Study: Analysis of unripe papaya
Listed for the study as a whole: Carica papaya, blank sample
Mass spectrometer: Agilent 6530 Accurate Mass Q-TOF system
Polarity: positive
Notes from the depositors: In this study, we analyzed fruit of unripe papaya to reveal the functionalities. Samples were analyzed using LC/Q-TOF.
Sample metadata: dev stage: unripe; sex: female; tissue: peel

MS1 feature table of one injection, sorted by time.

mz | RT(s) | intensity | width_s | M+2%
410.050 | 119 | 2.0e3 | 7 | -
100.075 | 119 | 1.5e3 | 6 | -
277.000 | 119 | 2.8e3 | 5 | -
294.004 | 119 | 2.6e3 | 4 | -
198.968 | 119 | 2.5e3 | 5 | -
115.038 | 119 | 2.4e3 | 5 | -
203.052 | 119 | 2.3e3 | 6 | -
379.090 | 119 | 2.0e3 | 4 | -
283.123 | 119 | 1.3e3 | 3 | -
280.053 | 120 | 3.1e3 | 3 | -
396.035 | 120 | 2.8e3 | 9 | -
233.983 | 120 | 2.7e3 | 5 | -
130.972 | 120 | 2.0e3 | 2 | -
208.036 | 120 | 1.9e3 | 5 | -
275.007 | 120 | 1.7e3 | 5 | -
592.997 | 120 | 1.3e3 | 6 | -
401.032 | 120 | 1.3e3 | 5 | -
367.080 | 120 | 1.3e3 | 2 | -
447.189 | 120 | 1.6e3 | 4 | -
837.134 | 120 | 2.8e3 | 5 | -
189.086 | 120 | 2.7e3 | 6 | -
307.102 | 120 | 1.9e3 | 5 | -
322.002 | 120 | 1.7e3 | 4 | -
168.066 | 120 | 1.4e3 | 2 | -
392.037 | 120 | 1.3e3 | 5 | -
577.104 | 120 | 2.6e3 | 6 | -
307.098 | 120 | 1.8e3 | 4 | -
260.100 | 120 | 1.8e3 | 2 | -
186.076 | 120 | 1.5e3 | 7 | -
367.086 | 120 | 1.5e3 | 4 | -
325.024 | 121 | 2.7e3 | 3 | -
155.973 | 121 | 2.6e3 | 12 | -
371.084 | 121 | 2.6e3 | 3 | -
140.957 | 121 | 2.0e3 | 2 | -
128.041 | 121 | 1.4e3 | 4 | -
190.020 | 121 | 2.1e3 | 4 | -
739.157 | 121 | 2.5e3 | 6 | -
130.976 | 121 | 1.9e3 | 3 | -
206.102 | 121 | 1.2e3 | 5 | -
205.114 | 121 | 3.1e3 | 2 | -
280.048 | 121 | 2.2e3 | 1 | -
443.046 | 121 | 1.9e3 | 7 | -
250.111 | 121 | 1.3e3 | 1 | -
161.093 | 122 | 2.9e3 | 6 | -
323.142 | 122 | 1.3e3 | 7 | -
328.110 | 122 | 1.3e3 | 2 | -
111.980 | 122 | 1.7e3 | 2 | -
235.089 | 122 | 1.6e3 | 2 | -
542.144 | 122 | 1.3e3 | 4 | -
371.025 | 123 | 1.6e3 | 4 | -
126.955 | 123 | 1.8e3 | 3 | -
279.142 | 124 | 1.8e3 | 1 | -
236.114 | 124 | 2.3e3 | 3 | -
231.989 | 124 | 1.4e3 | 10 | -
236.111 | 125 | 2.3e3 | 2 | -
162.079 | 125 | 1.5e3 | 3 | -
294.176 | 125 | 1.7e3 | 1 | -
98.058 | 125 | 1.3e3 | 4 | -
158.081 | 125 | 2.0e3 | 8 | -
320.152 | 125 | 1.5e3 | 8 | -
99.928 | 125 | 1.5e3 | 4 | -
117.937 | 125 | 1.4e3 | 6 | -
200.004 | 126 | 1.7e3 | 2 | -
114.972 | 126 | 1.4e3 | 2 | -
98.013 | 126 | 1.4e3 | 1 | -
253.117 | 126 | 3.0e3 | 6 | -
176.217 | 126 | 1.7e3 | 7 | -
157.096 | 126 | 1.6e3 | 5 | -
98.061 | 126 | 1.4e3 | 4 | -
115.088 | 126 | 1.5e3 | 6 | -
133.093 | 126 | 2.3e3 | 5 | -
339.165 | 127 | 2.2e3 | 9 | -
137.963 | 127 | 1.4e3 | 8 | -
348.069 | 127 | 1.5e3 | 8 | -
100.938 | 128 | 1.6e3 | 8 | -
126.964 | 128 | 1.4e3 | 9 | -
139.969 | 128 | 1.2e3 | 2 | -
182.985 | 128 | 2.9e3 | 2 | -
301.139 | 128 | 1.8e3 | 8 | -
142.962 | 128 | 2.1e3 | 7 | -
206.101 | 128 | 1.3e3 | 7 | -
116.976 | 129 | 2.3e3 | 26 | -
114.054 | 129 | 1.4e3 | 4 | -
98.011 | 129 | 1.2e3 | 1 | -
142.966 | 129 | 1.5e3 | 4 | -
159.968 | 130 | 1.4e3 | 10 | -
102.013 | 130 | 1.6e3 | 22 | -
193.069 | 130 | 1.8e3 | 8 | -
172.974 | 130 | 1.7e3 | 5 | -
143.036 | 130 | 1.4e3 | 9 | -
161.056 | 130 | 1.9e3 | 6 | -
144.029 | 130 | 1.5e3 | 5 | -
109.945 | 131 | 1.5e3 | 9 | -
253.119 | 131 | 2.3e3 | 3 | -
172.978 | 131 | 1.6e3 | 2 | -
445.183 | 132 | 1.6e3 | 3 | -
111.984 | 132 | 2.2e3 | 8 | -
142.961 | 132 | 2.0e3 | 2 | -
114.982 | 132 | 1.8e3 | 2 | -
271.085 | 132 | 1.9e3 | 3 | -
203.115 | 132 | 1.8e3 | 2 | -
99.967 | 132 | 1.2e3 | 14 | -
109.031 | 133 | 2.6e3 | 3 | -
147.072 | 133 | 1.4e3 | 1 | -
271.083 | 133 | 2.4e3 | 3 | -
150.078 | 133 | 2.4e3 | 7 | -
143.033 | 134 | 1.3e3 | 9 | -
128.070 | 134 | 1.8e3 | 5 | -
77.502 | 134 | 1.5e3 | 19 | -
114.981 | 134 | 2.1e3 | 9 | -
126.966 | 134 | 1.8e3 | 9 | -
70.958 | 134 | 1.5e3 | 25 | -
203.112 | 134 | 1.5e3 | 8 | -
175.016 | 135 | 1.8e3 | 22 | -
125.966 | 135 | 1.3e3 | 3 | -
381.115 | 135 | 1.6e3 | 6 | -
89.940 | 135 | 1.4e3 | 13 | -
131.931 | 135 | 1.4e3 | 7 | -
296.130 | 135 | 2.1e3 | 3 | -
156.972 | 135 | 1.5e3 | 9 | -
205.117 | 136 | 1.7e3 | 6 | -
109.945 | 136 | 2.0e3 | 13 | -
143.959 | 136 | 1.4e3 | 2 | -
98.012 | 136 | 1.5e3 | 3 | -
232.044 | 137 | 1.7e3 | 1 | -
277.104 | 137 | 1.3e3 | 6 | -
143.961 | 137 | 1.6e3 | 16 | -
71.931 | 137 | 1.3e3 | 20 | -
142.053 | 138 | 1.5e3 | 5 | -
184.985 | 138 | 1.3e3 | 4 | -
100.932 | 138 | 1.6e3 | 2 | -
129.969 | 138 | 1.4e3 | 19 | -
300.128 | 138 | 1.3e3 | 2 | -
158.040 | 138 | 2.1e3 | 2 | -
156.971 | 138 | 1.5e3 | 5 | -
232.043 | 138 | 1.6e3 | 4 | -
117.936 | 139 | 2.2e3 | 16 | -
959.963 | 139 | 1.7e3 | 22 | -
147.077 | 139 | 1.3e3 | 3 | -
186.962 | 139 | 2.1e3 | 13 | -
124.962 | 139 | 1.8e3 | 16 | -
177.037 | 139 | 1.4e3 | 3 | -
137.964 | 139 | 1.4e3 | 8 | -
175.069 | 139 | 2.7e3 | 6 | -
112.959 | 139 | 2.3e3 | 22 | -
284.097 | 139 | 1.9e3 | 4 | -
189.123 | 139 | 1.6e3 | 4 | -
142.961 | 140 | 2.7e3 | 2 | -
122.053 | 140 | 2.7e3 | 22 | -
250.126 | 140 | 2.0e3 | 2 | -
246.144 | 140 | 1.4e3 | 5 | -
266.120 | 140 | 1.4e3 | 3 | -
176.091 | 141 | 2.6e3 | 4 | -
99.927 | 141 | 2.0e3 | 25 | -
100.934 | 141 | 1.7e3 | 3 | -
142.054 | 141 | 1.2e3 | 3 | -
139.967 | 142 | 2.1e3 | 14 | -
159.970 | 142 | 1.9e3 | 3 | -
130.005 | 142 | 1.4e3 | 17 | -
216.122 | 142 | 2.2e3 | 9 | -
250.129 | 142 | 1.9e3 | 2 | -
232.980 | 142 | 1.5e3 | 14 | -
238.091 | 142 | 1.8e3 | 8 | -
143.033 | 142 | 1.6e3 | 1 | -
130.088 | 142 | 3.0e3 | 11 | -
99.968 | 143 | 1.3e3 | 7 | -
295.115 | 143 | 1.6e3 | 3 | -
148.059 | 143 | 1.5e3 | 3 | -
263.129 | 143 | 2.2e3 | 6 | -
250.127 | 143 | 1.7e3 | 5 | -
106.050 | 143 | 1.2e3 | 5 | -
175.109 | 144 | 2.8e3 | 13 | -
233.116 | 144 | 1.2e3 | 2 | -
204.994 | 144 | 1.9e3 | 1 | -
148.062 | 144 | 1.4e3 | 3 | -
263.083 | 146 | 1.9e3 | 2 | -
319.966 | 146 | 1.5e3 | 6 | -
167.974 | 147 | 2.8e3 | 10 | -
188.950 | 147 | 1.7e3 | 9 | -
323.971 | 147 | 1.7e3 | 8 | -
219.120 | 147 | 1.7e3 | 3 | -
230.977 | 147 | 3.0e3 | 10 | -
204.992 | 147 | 2.2e3 | 12 | -
270.976 | 147 | 1.4e3 | 5 | -
147.075 | 147 | 1.4e3 | 5 | -
295.113 | 148 | 2.0e3 | 14 | -
227.979 | 148 | 2.0e3 | 8 | -
324.971 | 148 | 1.7e3 | 8 | -
146.092 | 148 | 1.6e3 | 8 | -
219.096 | 148 | 1.4e3 | 3 | -
286.924 | 148 | 2.6e3 | 11 | -
189.959 | 148 | 2.0e3 | 2 | -
154.001 | 148 | 1.5e3 | 3 | -
182.977 | 149 | 2.0e3 | 3 | -
183.969 | 149 | 2.7e3 | 11 | -
130.049 | 149 | 1.5e3 | 13 | -
172.973 | 149 | 1.9e3 | 1 | -
502.115 | 150 | 2.0e3 | 13 | -
154.969 | 150 | 1.8e3 | 8 | -
114.978 | 150 | 1.7e3 | 9 | -
126.961 | 150 | 1.8e3 | 3 | -
247.126 | 151 | 1.5e3 | 2 | -
99.929 | 151 | 1.4e3 | 2 | -
124.961 | 152 | 1.5e3 | 8 | -
232.982 | 152 | 1.5e3 | 2 | -
131.931 | 153 | 1.6e3 | 18 | -
231.973 | 153 | 2.0e3 | 4 | -
175.015 | 154 | 1.5e3 | 2 | -
122.053 | 155 | 2.9e3 | 22 | -
186.961 | 155 | 2.1e3 | 4 | -
167.975 | 155 | 1.3e3 | 2 | -
156.972 | 155 | 1.8e3 | 5 | -
184.983 | 155 | 1.3e3 | 19 | -
100.942 | 156 | 1.5e3 | 3 | -
116.977 | 156 | 1.9e3 | 25 | -
142.962 | 156 | 2.2e3 | 14 | -
139.969 | 156 | 1.9e3 | 13 | -
130.004 | 156 | 1.2e3 | 7 | -
100.934 | 157 | 1.7e3 | 3 | -
154.969 | 157 | 1.7e3 | 1 | -
129.969 | 157 | 1.6e3 | 12 | -
182.982 | 158 | 3.1e3 | 9 | -
193.930 | 158 | 2.2e3 | 6 | -
125.968 | 158 | 1.3e3 | 5 | -
959.965 | 158 | 1.7e3 | 9 | -
155.000 | 159 | 1.3e3 | 5 | -
172.976 | 160 | 2.5e3 | 15 | -
175.018 | 160 | 1.9e3 | 4 | -
102.054 | 160 | 1.5e3 | 4 | -
130.006 | 160 | 1.2e3 | 2 | -
154.966 | 160 | 2.0e3 | 7 | -
142.965 | 160 | 2.0e3 | 2 | -
278.572 | 160 | 2.0e3 | 9 | -
77.502 | 160 | 1.4e3 | 13 | -
137.964 | 160 | 1.2e3 | 10 | -
143.960 | 161 | 1.6e3 | 9 | -
159.968 | 161 | 2.0e3 | 35 | -
142.050 | 161 | 1.8e3 | 6 | -
256.079 | 162 | 1.4e3 | 2 | -
142.048 | 162 | 2.2e3 | 8 | -
137.965 | 163 | 1.2e3 | 6 | -
111.984 | 163 | 2.4e3 | 55 | -
76.040 | 163 | 1.5e3 | 7 | -
259.984 | 163 | 1.3e3 | 7 | -
200.126 | 163 | 1.7e3 | 7 | -
207.069 | 164 | 2.0e3 | 7 | -
160.059 | 164 | 2.1e3 | 7 | -
130.049 | 164 | 1.8e3 | 10 | -
88.932 | 164 | 2.8e3 | 55 | -
99.968 | 164 | 1.6e3 | 2 | -
256.081 | 164 | 2.1e3 | 6 | -
154.968 | 165 | 1.9e3 | 7 | -
142.962 | 165 | 2.7e3 | 12 | -
175.108 | 165 | 2.3e3 | 7 | -
238.071 | 165 | 2.5e3 | 6 | -
249.995 | 165 | 1.4e3 | 8 | -
314.085 | 165 | 1.4e3 | 6 | -
124.960 | 165 | 1.4e3 | 8 | -
189.123 | 166 | 2.8e3 | 7 | -
200.000 | 166 | 2.6e3 | 64 | -
172.975 | 166 | 2.3e3 | 42 | -
959.965 | 166 | 1.9e3 | 22 | -
143.960 | 166 | 1.9e3 | 17 | -
99.927 | 167 | 1.9e3 | 18 | -
139.969 | 167 | 1.8e3 | 4 | -
307.586 | 168 | 2.1e3 | 4 | -
256.132 | 168 | 1.7e3 | 1 | -
247.129 | 168 | 1.5e3 | 7 | -
142.965 | 169 | 2.7e3 | 5 | -
308.089 | 169 | 1.8e3 | 2 | -
102.013 | 169 | 1.4e3 | 50 | -
99.968 | 169 | 1.4e3 | 27 | -
184.983 | 169 | 1.2e3 | 5 | -
70.958 | 169 | 1.7e3 | 90 | -
154.997 | 169 | 1.6e3 | 7 | -
249.994 | 169 | 1.5e3 | 9 | -
129.969 | 170 | 1.4e3 | 21 | -
251.068 | 170 | 2.6e3 | 7 | -
130.005 | 170 | 1.5e3 | 12 | -
100.937 | 171 | 1.9e3 | 17 | -
109.945 | 171 | 1.7e3 | 48 | -
117.935 | 171 | 2.9e3 | 24 | -
150.058 | 172 | 2.6e3 | 5 | -
114.981 | 172 | 2.3e3 | 25 | -
112.958 | 173 | 2.4e3 | 59 | -
388.111 | 173 | 2.2e3 | 6 | -
156.970 | 173 | 2.1e3 | 17 | -
154.967 | 173 | 1.7e3 | 21 | -
156.973 | 173 | 1.7e3 | 4 | -
142.052 | 173 | 1.5e3 | 5 | -
159.966 | 174 | 1.4e3 | 4 | -
98.012 | 174 | 1.2e3 | 2 | -
229.154 | 175 | 2.7e3 | 4 | -
351.176 | 175 | 1.6e3 | 4 | -
304.060 | 175 | 2.7e3 | 4 | -
136.066 | 175 | 2.2e3 | 2 | -
157.050 | 175 | 1.3e3 | 3 | -
235.119 | 175 | 1.2e3 | 2 | -
446.151 | 175 | 2.0e3 | 3 | -
200.053 | 175 | 1.9e3 | 4 | -
190.106 | 175 | 1.9e3 | 2 | -
207.086 | 175 | 1.7e3 | 2 | -
113.033 | 175 | 1.3e3 | 3 | -
184.982 | 175 | 1.2e3 | 3 | -
428.167 | 176 | 2.2e3 | 4 | -
136.063 | 176 | 2.1e3 | 3 | -
84.045 | 176 | 2.5e3 | 3 | -
152.058 | 176 | 1.8e3 | 6 | -
326.127 | 176 | 1.3e3 | 2 | -
259.092 | 176 | 2.7e3 | 3 | -
241.153 | 176 | 1.9e3 | 4 | -
176.088 | 176 | 1.4e3 | 4 | -
207.083 | 177 | 1.8e3 | 2 | -
126.964 | 177 | 1.4e3 | 3 | -
114.980 | 177 | 1.9e3 | 1 | -
137.964 | 177 | 1.2e3 | 46 | -
176.930 | 177 | 2.6e3 | 10 | -
289.056 | 177 | 2.1e3 | 4 | -
176.027 | 178 | 1.7e3 | 3 | -
247.126 | 178 | 1.3e3 | 3 | -
143.036 | 178 | 1.3e3 | 4 | -
175.017 | 179 | 1.5e3 | 18 | -
284.099 | 179 | 1.4e3 | 5 | -
112.961 | 180 | 1.5e3 | 2 | -
87.925 | 180 | 3.0e3 | 118 | -
130.085 | 180 | 1.4e3 | 4 | -
123.045 | 181 | 1.8e3 | 6 | -
139.966 | 181 | 2.2e3 | 12 | -
129.970 | 182 | 1.2e3 | 9 | -
143.958 | 182 | 1.4e3 | 3 | -
203.102 | 182 | 1.7e3 | 4 | -
98.012 | 183 | 1.4e3 | 2 | -
124.963 | 183 | 1.6e3 | 35 | -
143.961 | 184 | 1.4e3 | 5 | -
123.042 | 184 | 1.3e3 | 2 | -
156.970 | 185 | 1.5e3 | 13 | -
142.053 | 185 | 1.2e3 | 8 | -
176.026 | 185 | 1.7e3 | 6 | -
126.966 | 185 | 1.3e3 | 7 | -
100.934 | 186 | 1.6e3 | 2 | -
159.971 | 187 | 1.5e3 | 5 | -
204.984 | 187 | 1.2e3 | 7 | -
126.965 | 188 | 1.6e3 | 6 | -
193.930 | 188 | 1.7e3 | 25 | -
100.933 | 188 | 1.3e3 | 2 | -
131.930 | 188 | 2.0e3 | 17 | -
116.978 | 189 | 1.7e3 | 12 | -
295.156 | 189 | 1.7e3 | 8 | -
114.055 | 190 | 2.1e3 | 6 | -
172.977 | 191 | 1.5e3 | 3 | -
191.955 | 191 | 1.4e3 | 6 | -
99.924 | 192 | 2.1e3 | 2 | -
139.968 | 192 | 1.7e3 | 3 | -
156.970 | 193 | 1.4e3 | 7 | -
143.960 | 193 | 1.4e3 | 15 | -
176.028 | 193 | 1.3e3 | 6 | -
142.965 | 194 | 1.7e3 | 2 | -
131.929 | 194 | 1.4e3 | 5 | -
429.149 | 194 | 2.4e3 | 6 | -
154.965 | 194 | 1.5e3 | 2 | -
99.927 | 195 | 1.5e3 | 25 | -
261.106 | 196 | 1.5e3 | 1 | -
139.967 | 196 | 1.8e3 | 5 | -
100.935 | 196 | 1.4e3 | 9 | -
130.925 | 196 | 1.3e3 | 4 | -
261.108 | 198 | 1.3e3 | 7 | -
249.995 | 199 | 2.1e3 | 29 | -
159.966 | 199 | 1.7e3 | 3 | -
126.967 | 199 | 1.3e3 | 7 | -
129.968 | 200 | 1.2e3 | 5 | -
116.979 | 200 | 1.6e3 | 27 | -
100.936 | 200 | 1.4e3 | 5 | -
122.053 | 201 | 2.8e3 | 22 | -
139.966 | 202 | 2.1e3 | 38 | -
159.969 | 202 | 1.6e3 | 7 | -
189.970 | 202 | 1.2e3 | 3 | -
176.930 | 202 | 2.9e3 | 36 | -
154.969 | 203 | 1.2e3 | 3 | -
159.966 | 203 | 1.3e3 | 2 | -
131.930 | 204 | 1.5e3 | 17 | -
186.961 | 205 | 1.7e3 | 4 | -
175.015 | 205 | 1.4e3 | 3 | -
204.983 | 205 | 1.3e3 | 14 | -
100.937 | 205 | 1.3e3 | 1 | -
156.970 | 206 | 1.3e3 | 7 | -
143.033 | 206 | 1.3e3 | 5 | -
114.982 | 206 | 2.0e3 | 75 | -
175.018 | 207 | 1.4e3 | 2 | -
124.962 | 207 | 1.3e3 | 20 | -
249.997 | 207 | 1.8e3 | 4 | -
959.964 | 207 | 1.8e3 | 22 | -
229.160 | 208 | 1.9e3 | 2 | -
99.927 | 208 | 1.5e3 | 8 | -
186.961 | 208 | 2.0e3 | 2 | -
172.972 | 209 | 1.6e3 | 2 | -
191.956 | 210 | 1.4e3 | 3 | -
191.954 | 210 | 1.4e3 | 20 | -
175.017 | 211 | 1.3e3 | 13 | -
249.995 | 211 | 2.0e3 | 17 | -
959.965 | 212 | 1.8e3 | 22 | -
